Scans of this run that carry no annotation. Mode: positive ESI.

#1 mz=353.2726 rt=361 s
{"ms2": {"103.1060": 58, "105.9314": 84, "106.0779": 83, "166.9465": 75, "210.9027": 59, "212.2049": 83, "223.0224": 80, "241.9882": 66, "254.2471": 80, "277.1207": 56, "279.1946": 66, "282.8835": 81, "294.3102": 100, "311.3109": 69, "312.3225": 73, "319.1883": 48, "326.9265": 94, "331.2213": 62, "336.3143": 55, "337.3323": 75, "340.2179": 81, "343.2632": 52}}

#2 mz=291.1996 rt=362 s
{"ms2": {"128.0578": 25, "135.0424": 23, "136.9264": 16, "147.0408": 18, "149.1788": 17, "161.0030": 15, "161.0889": 15, "177.0779": 15, "177.0964": 23, "177.9500": 18, "184.0662": 13, "188.9077": 20, "198.9730": 18, "202.8704": 15, "219.1383": 16, "224.9818": 15, "233.0567": 17, "233.1485": 58, "235.1602": 15, "249.1790": 100, "250.9303": 13, "262.1498": 14}}

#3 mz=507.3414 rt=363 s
{"ms2": {"104.0964": 90, "118.9452": 73, "184.0716": 82, "195.0050": 95, "230.1017": 84, "311.1181": 81, "311.3567": 100, "313.2659": 79, "339.2206": 77, "339.2829": 63, "420.9924": 85, "423.5190": 66, "437.1844": 76, "449.2381": 79, "454.1217": 69, "454.1981": 77, "459.1895": 68, "461.2601": 73, "462.2771": 68, "477.0570": 85, "487.5695": 63, "504.3391": 69}}

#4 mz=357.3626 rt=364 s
{"ms2": {"100.0760": 41, "102.0863": 36, "106.0791": 31, "154.0119": 33, "161.0509": 38, "168.0616": 33, "246.8999": 28, "269.2519": 26, "294.3069": 40, "295.2463": 29, "296.2914": 32, "296.3241": 25, "297.2942": 27, "303.1787": 30, "312.1400": 28, "314.3408": 30, "337.2009": 25, "338.3366": 100, "339.3427": 33, "341.3591": 35, "349.1195": 33, "355.3326": 24}}

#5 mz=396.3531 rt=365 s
{"ms2": {"97.9852": 47, "98.9704": 43, "101.0137": 45, "104.0985": 49, "109.0919": 44, "112.9830": 45, "120.0785": 45, "157.9939": 43, "159.0826": 42, "166.0635": 56, "220.1291": 58, "247.2346": 52, "288.8714": 72, "295.1903": 55, "313.1780": 56, "321.2392": 45, "336.3285": 52, "339.2171": 100, "340.2255": 49, "349.0527": 46, "365.2114": 46, "381.3548": 51}}

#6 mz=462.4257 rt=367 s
{"ms2": {"155.0608": 35, "156.0714": 35, "176.1184": 41, "180.9513": 39, "214.9619": 36, "226.2702": 37, "227.1270": 34, "264.2580": 35, "275.0057": 36, "287.0116": 39, "325.3069": 35, "330.0138": 40, "331.1316": 69, "356.3514": 65, "357.3526": 66, "378.9619": 43, "388.8711": 49, "400.3293": 51, "417.2404": 43, "419.3659": 47, "441.2333": 38, "462.4206": 100}}

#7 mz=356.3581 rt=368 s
{"ms2": {"88.0654": 35, "101.9397": 41, "102.0824": 69, "106.0791": 76, "107.9600": 35, "117.0692": 49, "157.0689": 45, "174.9399": 39, "204.1818": 40, "206.9202": 34, "216.2382": 42, "228.9684": 31, "260.7248": 49, "267.8859": 27, "273.1148": 39, "278.9755": 43, "320.3270": 36, "331.2071": 32, "338.3376": 100, "339.3453": 65, "340.3531": 81, "340.3907": 34}}

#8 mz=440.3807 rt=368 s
{"ms2": {"121.0573": 57, "155.0034": 75, "184.0663": 57, "206.1110": 48, "212.2312": 63, "217.0699": 49, "220.9298": 67, "251.9999": 82, "256.9414": 45, "266.2817": 82, "269.9805": 52, "303.1108": 62, "321.2107": 69, "330.7149": 56, "339.2296": 100, "364.2615": 61, "392.9931": 67, "421.1681": 50, "432.7691": 65, "436.3774": 52, "437.2340": 50, "438.2622": 64}}

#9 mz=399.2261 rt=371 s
{"ms2": {"119.0799": 53, "124.9971": 28, "147.1108": 29, "153.0492": 31, "157.8354": 28, "181.0207": 27, "191.0688": 37, "244.9874": 27, "260.1116": 31, "296.2903": 79, "321.2042": 38, "333.2343": 27, "335.0709": 35, "338.0821": 28, "338.3391": 100, "339.2149": 93, "339.3414": 52, "340.3456": 37, "340.3723": 37, "357.2323": 42, "362.3275": 27, "380.2290": 32}}

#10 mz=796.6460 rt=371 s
{"ms2": {"142.0844": 31, "184.0691": 100, "185.0681": 44, "378.3265": 24, "380.3341": 24, "400.2081": 27, "409.3140": 28, "422.2018": 27, "422.3653": 46, "423.3583": 51, "435.1979": 23, "437.1937": 22, "486.8671": 22, "514.8621": 22, "612.3375": 26, "628.5322": 22, "638.7385": 24, "705.2962": 32, "726.8251": 27, "735.5100": 25, "751.5057": 22, "775.0301": 23}}

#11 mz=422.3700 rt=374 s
{"ms2": {"112.9618": 44, "124.9919": 43, "133.0958": 45, "139.8568": 47, "146.9998": 45, "163.0137": 47, "166.0570": 45, "176.0257": 44, "185.0663": 42, "216.9760": 55, "217.9765": 48, "228.9654": 47, "257.2380": 44, "285.1603": 44, "287.1493": 45, "321.2041": 47, "339.2157": 68, "339.2683": 58, "357.2254": 100, "359.0553": 42, "367.1759": 47, "387.1383": 48}}

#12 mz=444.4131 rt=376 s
{"ms2": {"107.0257": 9, "129.8473": 9, "132.0956": 22, "146.1070": 30, "275.0812": 9, "275.7119": 13, "320.3333": 11, "331.2035": 11, "338.3426": 14, "339.3405": 10, "341.2612": 14, "351.0740": 15, "357.2142": 9, "362.3919": 13, "367.0425": 9, "382.3643": 100, "383.3690": 33, "384.3853": 11, "389.1021": 10, "419.1820": 36, "426.3814": 14, "437.1964": 13}}

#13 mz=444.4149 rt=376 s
{"ms2": {"85.8796": 15, "132.0961": 33, "158.9622": 19, "160.9173": 16, "161.0334": 18, "163.1384": 15, "165.0447": 16, "222.8058": 17, "250.9400": 16, "293.7477": 15, "294.3120": 18, "313.1993": 18, "320.3129": 15, "321.2072": 18, "338.3360": 25, "339.3432": 20, "359.2177": 15, "367.1418": 16, "382.3649": 100, "383.3590": 26, "384.3719": 21, "442.3871": 18}}

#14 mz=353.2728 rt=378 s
{"ms2": {"102.0824": 14, "106.0769": 28, "111.0751": 38, "126.1357": 19, "134.9963": 35, "176.9880": 20, "198.0481": 39, "209.0809": 32, "226.0606": 27, "238.1169": 36, "287.0012": 29, "294.3077": 32, "303.2448": 40, "310.1120": 31, "312.3267": 23, "323.2179": 21, "338.3344": 100, "340.1963": 23}}

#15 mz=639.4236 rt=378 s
{"ms2": {"109.0712": 26, "165.0115": 39, "193.1260": 31, "240.0426": 26, "241.1020": 36, "318.2368": 26, "337.0295": 24, "349.9381": 27, "388.8590": 32, "393.1077": 38, "443.0485": 26, "469.1125": 26, "470.8766": 25, "507.2165": 32, "510.6905": 31, "525.1790": 28, "566.5602": 31, "581.2399": 100, "582.2582": 45, "603.5326": 28, "625.3343": 32, "637.3174": 24}}

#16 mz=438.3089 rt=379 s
{"ms2": {"98.0897": 9, "142.0157": 10, "155.0038": 24, "188.8451": 8, "199.1276": 11, "228.9626": 8, "247.2004": 10, "248.8956": 8, "265.2873": 10, "266.2799": 100, "267.2823": 36, "275.9764": 8, "284.2942": 18, "286.1559": 11, "327.1501": 8, "339.1367": 10, "342.0558": 14, "349.2203": 8, "364.2618": 8, "401.1721": 7, "403.6786": 7, "419.1748": 9}}

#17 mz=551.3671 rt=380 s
{"ms2": {"119.0778": 61, "122.0203": 62, "129.0483": 59, "198.9760": 72, "270.9984": 73, "294.1776": 80, "300.2658": 65, "321.2079": 68, "326.0104": 73, "334.9619": 90, "346.9968": 75, "350.8945": 72, "352.0517": 68, "357.2333": 68, "363.1918": 66, "365.1395": 76, "381.1803": 85, "462.2605": 72, "478.3230": 73, "479.3460": 72, "510.1288": 100, "520.1851": 75}}

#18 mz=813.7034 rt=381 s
{"ms2": {"106.1302": 8, "129.0460": 6, "138.0556": 7, "140.0193": 6, "151.0413": 7, "174.0779": 6, "184.0680": 100, "185.0697": 6, "186.0702": 6, "204.0864": 8, "207.9917": 15, "265.2614": 7, "286.0381": 7, "293.1241": 6, "336.9967": 6, "399.2164": 9, "400.2205": 6, "437.2029": 9, "501.2079": 6, "627.5341": 6, "629.5585": 8, "686.8207": 6}}

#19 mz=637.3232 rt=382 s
{"ms2": {"133.0843": 28, "135.0771": 30, "169.1440": 29, "177.0990": 28, "184.0662": 26, "226.9467": 26, "291.2805": 31, "299.1804": 27, "327.2109": 29, "361.2186": 32, "414.7739": 30, "418.7339": 30, "468.8536": 25, "486.0506": 31, "496.2090": 36, "498.2986": 25, "525.1794": 39, "526.1895": 42, "581.2400": 100, "581.3350": 25, "582.2552": 51, "603.5271": 30}}

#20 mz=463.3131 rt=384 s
{"ms2": {"104.1003": 36, "128.9486": 42, "132.0990": 53, "147.0985": 35, "175.0976": 40, "194.1057": 38, "199.0036": 36, "210.9922": 33, "214.9642": 34, "243.1563": 40, "292.2930": 100, "294.3140": 34, "295.3144": 40, "302.0467": 38, "319.1454": 33, "337.1641": 44, "347.1517": 37, "383.0034": 37, "412.1844": 39, "424.2249": 39, "443.1649": 39, "444.2210": 35}}

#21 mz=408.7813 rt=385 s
{"ms2": {"121.0594": 62, "134.0823": 51, "155.0036": 40, "163.0035": 45, "184.0664": 100, "235.1449": 42, "264.2672": 49, "299.0324": 48, "313.1992": 39, "321.3745": 46, "332.2252": 70, "337.1951": 44, "339.2134": 65, "343.1933": 40, "350.2281": 47, "357.2206": 41, "359.2313": 46, "361.3282": 44, "367.1948": 45, "383.2218": 55, "393.1704": 41, "406.2644": 42}}

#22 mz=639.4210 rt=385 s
{"ms2": {"179.1756": 25, "190.9614": 22, "243.1037": 22, "298.9774": 18, "313.1778": 18, "321.2033": 20, "341.7169": 19, "371.1580": 24, "385.2107": 28, "393.0008": 19, "393.9124": 18, "399.4003": 21, "403.2384": 21, "437.2004": 18, "465.2547": 19, "526.2004": 17, "549.4532": 22, "568.1234": 21, "581.2441": 100, "582.2464": 23, "583.2505": 18, "637.3051": 19}}

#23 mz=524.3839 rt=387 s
{"ms2": {"44.9597": 16, "104.0987": 36, "123.1105": 26, "166.0558": 13, "184.0675": 100, "185.0715": 13, "190.9807": 14, "251.2802": 17, "258.1084": 26, "262.9171": 13, "267.1796": 13, "275.2659": 15, "319.1813": 13, "321.0501": 15, "321.2177": 14, "332.7694": 15, "339.2294": 15, "341.2959": 48, "342.2969": 18, "352.1520": 13, "472.7258": 12, "522.3511": 22}}

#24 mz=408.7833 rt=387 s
{"ms2": {"163.0087": 65, "184.0656": 64, "230.1168": 71, "258.0364": 64, "264.0603": 81, "264.2702": 68, "267.0853": 69, "277.1474": 75, "289.1148": 67, "296.1940": 67, "305.1600": 100, "313.1918": 68, "314.2066": 68, "321.2141": 67, "337.1754": 60, "340.2195": 68, "342.7733": 81, "353.1915": 64, "360.1493": 60, "367.1834": 61, "387.1500": 87, "406.2581": 67}}

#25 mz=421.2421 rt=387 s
{"ms2": {"146.9764": 100, "155.0679": 11, "164.9883": 11, "203.0383": 18, "221.0498": 60, "222.0565": 12, "238.2639": 13, "294.1601": 12, "313.1672": 11, "317.1902": 11, "321.1399": 86, "321.2088": 17, "337.1935": 13, "339.2221": 23, "357.2273": 20, "369.1375": 11, "405.1570": 19, "405.8273": 12, "412.1927": 14, "419.1696": 22, "419.2168": 11, "419.2718": 47}}

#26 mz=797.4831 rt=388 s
{"ms2": {"159.0029": 9, "183.1468": 7, "184.0683": 94, "185.0728": 8, "253.8222": 10, "353.2579": 7, "399.2183": 23, "400.2157": 9, "419.1641": 7, "421.2293": 100, "421.3842": 8, "422.2350": 28, "422.2973": 8, "424.3626": 16, "437.1879": 8, "438.1993": 8, "459.2465": 7, "478.2743": 9, "557.2500": 9, "632.3080": 8, "662.6760": 8, "794.5978": 9}}

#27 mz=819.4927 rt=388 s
{"ms2": {"163.1432": 29, "184.0647": 64, "185.0797": 33, "265.2642": 31, "274.0919": 30, "321.1534": 29, "355.2350": 33, "399.2186": 36, "419.2765": 30, "421.2277": 91, "422.2376": 84, "422.3517": 28, "424.3684": 100, "438.1951": 37, "501.1136": 30, "563.5280": 30, "580.2560": 28, "593.3211": 29, "632.5800": 26, "643.7558": 26, "752.3125": 26, "815.5687": 26}}

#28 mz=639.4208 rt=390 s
{"ms2": {"267.1600": 21, "269.2061": 26, "310.8723": 19, "347.2150": 23, "365.3062": 19, "426.3281": 29, "436.7596": 20, "457.5027": 25, "476.2142": 22, "486.1251": 19, "497.1977": 22, "505.3402": 21, "525.1738": 36, "525.6573": 25, "526.1752": 18, "564.2887": 21, "580.6204": 26, "581.2372": 100, "582.2484": 38, "583.2384": 27, "599.2482": 21, "637.3122": 33}}

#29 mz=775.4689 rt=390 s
{"ms2": {"96.8755": 8, "159.0029": 7, "161.0889": 8, "184.0674": 97, "185.0720": 12, "194.9912": 9, "270.9949": 8, "313.1817": 9, "314.1866": 8, "339.2863": 13, "361.2679": 9, "374.2357": 9, "398.4786": 10, "399.2158": 100, "400.2172": 33, "401.2213": 10, "419.1820": 8, "457.2860": 8, "475.2165": 7, "604.9995": 11, "704.6042": 9, "772.4969": 8}}

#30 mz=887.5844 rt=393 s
{"ms2": {"269.2227": 42, "283.0089": 25, "291.1788": 24, "293.1478": 25, "341.2983": 36, "345.2754": 33, "389.1257": 25, "484.4250": 25, "504.3483": 27, "514.1898": 24, "534.1580": 24, "580.2853": 33, "598.2799": 28, "603.5296": 32, "606.2285": 31, "627.5295": 70, "628.5321": 75, "629.5565": 100, "630.5690": 25, "709.3812": 35, "725.1689": 26, "885.5571": 42}}

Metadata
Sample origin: Homo sapiens
Instrument: maXis
Extract: ethyl acetate then methanol
Clinical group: cystic fibrosis
Material: sputum
Project: Old Sputum Longitudinal
MassIVE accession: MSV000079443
